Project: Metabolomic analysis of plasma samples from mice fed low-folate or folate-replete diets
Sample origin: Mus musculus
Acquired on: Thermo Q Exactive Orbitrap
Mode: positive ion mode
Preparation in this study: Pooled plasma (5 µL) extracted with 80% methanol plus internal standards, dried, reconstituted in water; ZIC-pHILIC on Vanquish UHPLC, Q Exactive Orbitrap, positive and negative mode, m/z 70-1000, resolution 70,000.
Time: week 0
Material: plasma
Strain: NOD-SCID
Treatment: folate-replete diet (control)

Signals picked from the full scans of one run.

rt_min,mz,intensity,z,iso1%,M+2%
2.19,102.090,3.2e5,-,-,-
2.19,170.118,3.2e5,-,-,-
2.19,360.274,2.9e5,-,-,-
2.19,192.102,2.6e5,-,-,-
2.19,185.117,2.6e5,-,-,-
2.19,119.086,2.5e5,-,-,-
2.19,237.196,2.5e5,-,-,-
2.19,913.463,2.3e5,-,-,-
2.19,169.086,1.7e5,-,-,-
2.21,189.113,6.1e5,-,-,-
2.21,242.175,4.8e5,-,-,-
2.21,286.201,3.7e5,-,-,-
2.21,911.477,3.0e5,2,124,-
2.21,179.143,2.3e5,-,-,-
2.22,238.107,3.4e5,-,-,-
2.22,238.152,2.3e5,-,-,-
2.22,266.138,1.9e5,-,-,-
2.22,746.603,1.8e5,-,-,-
2.22,766.572,1.6e5,-,-,-
2.24,162.091,5.8e5,-,-,-
2.24,194.085,4.7e5,-,-,-
2.24,237.185,4.1e5,-,-,-
2.24,190.086,3.4e5,-,-,-
2.24,118.065,2.9e5,-,-,-
2.24,231.124,2.9e5,-,-,-
2.24,566.321,2.1e5,-,-,-
2.24,394.188,2.1e5,-,-,-
2.24,227.139,2.0e5,-,-,-
2.24,185.129,1.6e5,-,-,-
2.26,212.149,7.1e5,-,-,-
2.26,212.104,2.8e5,-,-,-
2.26,217.105,2.2e5,-,-,-
2.26,251.139,1.7e5,-,-,-
2.28,92.732,1.5e5,-,-,-
2.28,206.140,1.2e5,-,-,-
2.30,184.061,5.7e5,-,-,-
2.30,186.113,4.8e5,-,-,-
2.30,87.286,1.6e5,-,-,-
2.30,636.164,1.5e5,-,-,-
2.30,345.247,1.3e5,-,-,-
2.32,146.060,3.0e5,-,-,-
2.32,220.097,1.6e5,-,-,-
2.32,212.128,1.5e5,-,-,-
2.32,190.107,9.4e4,-,-,-
2.34,299.160,1.2e5,-,-,-
2.34,147.984,1.1e5,-,-,-
2.36,212.084,4.1e5,-,-,-
2.36,319.126,2.4e5,-,-,-
2.36,184.133,1.9e5,-,-,-
2.36,204.123,1.3e5,-,-,-
2.36,161.096,1.2e5,-,-,-
2.36,793.591,9.9e4,-,-,-
2.36,119.086,9.7e4,-,-,-
2.38,260.186,1.1e6,-,-,-
2.38,174.113,9.0e5,1,11,-
2.38,176.128,6.3e5,-,-,-
2.38,156.102,3.0e5,-,-,-
2.38,86.096,2.1e5,-,-,-
2.38,106.065,1.8e5,-,-,-
2.38,163.075,1.5e5,-,-,-
2.38,733.556,1.3e5,-,-,-
2.40,366.154,4.5e5,1,25,-
2.40,271.238,2.4e5,-,-,-
2.40,602.348,1.6e5,-,-,-
2.40,212.176,1.6e5,-,-,-
2.40,173.137,1.4e5,-,-,-
2.40,87.287,1.3e5,-,-,-
2.40,88.021,1.2e5,-,-,-
2.40,151.087,9.8e4,-,-,-
2.42,134.027,3.9e5,-,-,-
2.42,124.043,3.0e5,-,-,-
2.42,836.544,2.0e5,-,-,-
2.42,165.102,2.0e5,-,-,-
2.42,166.053,1.6e5,-,-,-
2.42,140.071,1.0e5,-,-,-
2.44,227.128,2.5e5,-,-,-
2.44,173.081,2.0e5,-,-,-
2.44,212.109,1.4e5,-,-,-
2.44,212.015,1.4e5,-,-,-
2.44,193.097,1.4e5,-,-,-
2.44,92.732,1.1e5,-,-,-
2.44,287.175,9.5e4,-,-,-
2.46,176.038,6.2e5,-,-,-
2.46,98.071,3.5e5,-,-,-
2.46,218.970,2.0e5,-,-,-
2.46,184.097,1.7e5,-,-,-
2.46,146.118,1.5e5,-,-,-
2.46,224.041,1.3e5,-,-,-
2.46,315.174,1.3e5,-,-,-
2.46,610.539,1.2e5,-,-,-
2.46,110.060,1.2e5,-,-,-
2.46,222.053,1.1e5,-,-,-
2.46,297.153,9.1e4,-,-,-
2.48,181.026,6.1e5,-,-,-
2.48,172.097,3.7e5,-,-,-
2.48,271.060,3.2e5,-,-,-
2.48,786.673,1.2e5,-,-,-
2.48,208.108,1.1e5,-,-,-
2.48,283.165,1.0e5,-,-,-
2.48,155.070,1.0e5,-,-,-
2.48,168.102,1.0e5,-,-,-
2.48,470.251,9.0e4,-,-,-
2.50,219.195,1.4e5,-,-,-
2.50,169.086,1.3e5,-,-,-
2.50,178.086,1.2e5,-,-,-
2.50,875.787,1.2e5,-,-,-
2.50,769.591,1.2e5,-,-,-
2.50,244.227,1.1e5,-,-,-
2.50,198.053,1.1e5,-,-,-
2.50,167.090,1.0e5,-,-,-
2.50,350.123,9.2e4,-,-,-
2.52,169.097,5.9e5,-,-,-
2.52,200.085,1.8e5,-,-,-
2.52,261.189,1.4e5,-,-,-
2.52,154.044,1.3e5,-,-,-
2.52,115.075,1.2e5,-,-,-
2.52,122.060,1.1e5,-,-,-
2.52,219.174,1.1e5,-,-,-
2.52,345.247,1.0e5,-,-,-
2.52,742.574,8.0e4,-,-,-
2.54,130.086,9.2e5,-,-,-
2.54,864.575,1.8e5,-,-,-
2.54,135.096,1.3e5,-,-,-
2.54,284.294,1.3e5,-,-,-
2.54,251.128,1.1e5,-,-,-
2.54,226.107,9.7e4,-,-,-
2.54,135.081,8.6e4,-,-,-
2.54,151.112,8.6e4,-,-,-
2.56,91.054,6.2e5,-,-,-
2.56,401.247,1.2e5,-,-,-
2.56,165.091,1.1e5,-,-,-
2.56,508.339,1.0e5,-,-,-
2.56,373.273,8.9e4,-,-,-
2.60,468.308,1.1e5,-,-,-
2.60,220.133,1.0e5,-,-,-
2.60,785.647,9.4e4,-,-,-
2.61,84.285,1.1e6,-,-,-
2.61,244.191,5.3e5,-,-,-
2.61,176.071,2.6e5,-,-,-
2.61,84.508,2.4e5,-,-,-
2.61,227.184,1.8e5,-,-,-
2.61,198.185,1.1e5,-,-,-
2.61,180.175,8.9e4,-,-,-
2.61,135.060,8.5e4,-,-,-
2.63,344.228,4.7e5,-,-,-
2.63,388.254,3.3e5,-,-,-
2.63,137.106,1.3e5,-,-,-
2.63,135.107,1.3e5,-,-,-
2.63,81.045,1.1e5,-,-,-
2.63,92.732,9.5e4,-,-,-
2.63,91.075,8.4e4,-,-,-
2.65,251.037,3.2e5,-,-,-
2.65,103.087,3.2e5,-,-,-
2.65,116.016,2.4e5,-,-,-
2.65,277.199,1.4e5,-,-,-
2.65,447.347,1.3e5,-,-,-
2.65,99.055,1.3e5,-,-,-
2.65,213.160,1.2e5,-,-,-
2.65,304.211,1.1e5,-,-,-
2.65,628.537,1.1e5,-,-,-
2.65,764.520,8.9e4,-,-,-
2.67,234.149,4.6e5,-,-,-
2.67,98.071,2.9e5,-,-,-
2.67,689.557,1.9e5,-,-,-
2.67,168.113,1.8e5,-,-,-
2.67,85.065,1.5e5,-,-,-
2.67,434.334,1.2e5,-,-,-
2.67,263.139,1.0e5,-,-,-
2.67,602.349,9.0e4,-,-,-
2.69,76.039,9.7e5,-,-,-
2.69,95.060,9.4e5,-,-,-
2.69,211.108,1.8e5,-,-,-
2.69,794.566,1.1e5,-,-,-
2.69,181.072,9.8e4,-,-,-
2.71,285.076,3.2e5,-,-,-
2.71,185.092,2.2e5,-,-,-
2.71,210.113,1.8e5,-,-,-
2.71,124.076,1.3e5,-,-,-
2.71,119.090,1.2e5,-,-,-
2.71,216.063,1.2e5,-,-,-
2.71,430.379,8.6e4,-,-,-
2.71,796.524,8.4e4,-,-,-
2.73,132.102,7.4e5,-,-,-
2.73,183.113,2.4e5,-,-,-
2.73,168.138,2.3e5,-,-,-
2.73,192.131,9.2e4,-,-,-
2.73,243.149,8.8e4,-,-,-
2.73,905.593,8.5e4,-,-,-
2.73,345.247,8.4e4,-,-,-
2.73,792.588,8.4e4,-,-,-
2.73,89.729,8.3e4,-,-,-
2.75,171.138,1.8e5,-,-,-
2.75,98.060,1.0e5,-,-,-
2.77,116.071,4.9e5,-,-,-
2.77,213.123,3.2e5,-,-,-
2.77,131.070,1.9e5,-,-,-
2.77,152.071,1.7e5,-,-,-
2.77,90.066,1.2e5,-,-,-
2.77,164.038,1.2e5,-,-,-
2.77,253.191,9.8e4,-,-,-
